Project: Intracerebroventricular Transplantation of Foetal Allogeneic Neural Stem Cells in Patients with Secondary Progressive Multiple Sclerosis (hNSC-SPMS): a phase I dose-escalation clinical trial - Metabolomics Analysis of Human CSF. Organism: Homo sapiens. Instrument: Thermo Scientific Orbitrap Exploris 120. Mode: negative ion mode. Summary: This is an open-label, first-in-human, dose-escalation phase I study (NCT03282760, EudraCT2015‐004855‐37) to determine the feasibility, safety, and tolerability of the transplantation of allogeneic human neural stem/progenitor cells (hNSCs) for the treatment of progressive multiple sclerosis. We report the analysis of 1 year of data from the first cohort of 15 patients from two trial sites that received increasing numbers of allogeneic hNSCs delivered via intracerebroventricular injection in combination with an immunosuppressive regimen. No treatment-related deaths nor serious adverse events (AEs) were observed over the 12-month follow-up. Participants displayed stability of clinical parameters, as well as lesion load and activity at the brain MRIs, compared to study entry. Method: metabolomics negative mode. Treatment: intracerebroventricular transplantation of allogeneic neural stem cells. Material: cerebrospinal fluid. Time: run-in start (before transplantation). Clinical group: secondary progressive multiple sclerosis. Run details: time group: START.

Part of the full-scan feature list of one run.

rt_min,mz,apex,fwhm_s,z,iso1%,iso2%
0.83,244.906,2.0e5,3,-,-,-
0.83,546.825,1.9e5,2,-,-,-
0.83,474.884,1.8e5,3,-,-,-
0.83,256.927,1.8e5,3,-,-,-
0.83,652.789,1.6e5,1,-,-,-
0.83,144.975,1.4e5,3,-,-,-
0.83,776.802,1.3e5,2,-,-,-
0.83,538.837,1.3e5,2,-,-,-
0.83,718.761,1.2e5,1,-,-,-
0.83,138.999,1.1e5,4,-,-,-
0.83,296.919,9.8e4,2,-,-,-
0.83,248.939,8.9e4,2,-,-,-
0.83,562.798,7.5e4,2,-,-,-
0.83,644.802,7.0e4,2,-,-,-
0.84,162.960,1.2e6,4,-,-,-
0.84,228.932,9.8e5,3,-,-,-
0.84,416.899,5.9e5,2,-,-,-
0.84,334.896,4.7e5,2,-,-,-
0.84,190.955,3.2e5,4,-,-,-
0.84,268.924,3.1e5,3,-,-,-
0.84,262.929,2.7e5,4,-,-,-
0.84,338.930,2.2e5,3,-,-,-
0.84,392.881,2.1e5,2,-,-,-
0.84,344.932,1.8e5,3,-,-,-
0.84,328.901,1.7e5,4,-,-,-
0.84,432.873,1.7e5,2,-,-,-
0.84,498.845,1.5e5,2,-,-,-
0.84,410.904,1.4e5,3,-,-,-
0.84,178.934,1.4e5,4,-,-,-
0.84,434.865,1.2e5,2,-,-,-
0.84,450.897,1.1e5,3,-,-,-
0.84,312.914,9.0e4,2,-,-,-
0.84,180.952,8.4e4,4,-,-,-
0.84,176.984,7.7e4,4,-,-,-
0.84,522.806,6.8e4,2,-,-,-
0.84,122.968,2.7e5,4,-,-,-
0.84,368.893,1.6e5,2,-,-,-
0.84,206.950,1.5e5,3,-,-,-
0.84,416.842,9.7e4,2,-,-,-
0.84,220.919,9.3e4,3,-,-,-
0.84,350.870,9.1e4,3,-,-,-
0.84,306.937,8.4e4,3,-,-,-
0.84,76.959,8.3e4,7,-,-,-
0.84,456.835,6.8e4,2,-,-,-
0.85,140.978,1.3e5,4,-,-,-
0.85,286.891,1.3e5,3,-,-,-
0.85,184.968,9.3e4,4,-,-,-
0.85,180.926,2.7e5,4,-,-,-
0.85,182.923,1.0e5,4,-,-,-
0.85,264.926,8.5e4,4,-,-,-
0.86,222.937,4.5e5,4,-,-,-
0.86,224.934,1.5e5,4,-,-,-
0.86,156.965,1.2e5,6,-,-,-
0.86,246.898,1.2e5,4,-,-,-
0.87,118.970,2.0e5,6,-,-,-
0.87,290.945,6.9e4,5,-,-,-
0.87,74.962,2.1e5,8,-,-,-
0.88,129.019,9.0e4,3,-,-,-
0.89,151.026,3.3e5,1,-,-,-
0.89,262.070,2.1e5,1,-,-,-
0.89,91.022,2.0e5,21,-,-,-
0.89,202.049,1.3e5,1,-,-,-
0.89,284.052,7.0e4,1,-,-,-
0.89,243.062,6.4e5,1,1,7,-
0.89,135.031,2.4e5,1,-,-,-
0.89,131.071,1.3e5,1,-,-,-
0.89,281.036,8.4e4,1,-,-,-
0.90,279.039,2.1e5,1,-,-,-
0.90,212.090,2.7e5,2,1,9,-
0.90,170.080,1.6e5,2,-,-,-
0.90,241.012,1.5e5,2,-,-,-
0.91,96.970,1.8e5,36,-,-,-
0.91,136.892,1.7e5,14,-,-,-
0.92,203.023,2.1e5,2,-,-,-
0.93,121.030,6.0e5,5,1,8,-
0.96,194.906,3.1e5,9,-,-,-
0.96,134.895,4.6e5,17,-,-,-
0.96,93.021,1.1e5,1,-,-,-
0.97,117.004,9.1e4,10,-,-,-
1.00,241.018,9.0e4,12,-,-,-
1.01,193.963,1.2e5,22,-,-,-
1.03,267.074,9.1e4,2,1,11,-
1.04,98.025,2.2e5,17,-,-,-
1.06,129.056,4.5e5,8,1,7,-
1.09,92.928,1.6e5,6,-,-,-
1.09,94.925,9.7e4,27,-,-,-
1.10,120.032,2.2e5,8,-,-,-
1.11,109.041,7.0e4,16,-,-,-
1.15,96.960,1.8e5,23,-,-,-
1.17,234.976,1.4e6,13,-,-,-
1.17,68.014,1.6e5,38,-,-,-
1.18,120.032,2.4e5,10,1,7,-
1.18,92.928,1.2e5,4,-,-,-
1.19,172.994,1.4e5,3,-,-,-
1.19,117.929,1.7e5,18,-,-,-
1.19,168.836,1.1e5,32,-,-,-
1.19,164.072,1.1e6,14,-,-,-
1.19,98.025,2.0e5,6,-,-,-
1.19,170.833,1.8e5,33,-,-,-
1.19,172.830,9.1e4,33,-,-,-
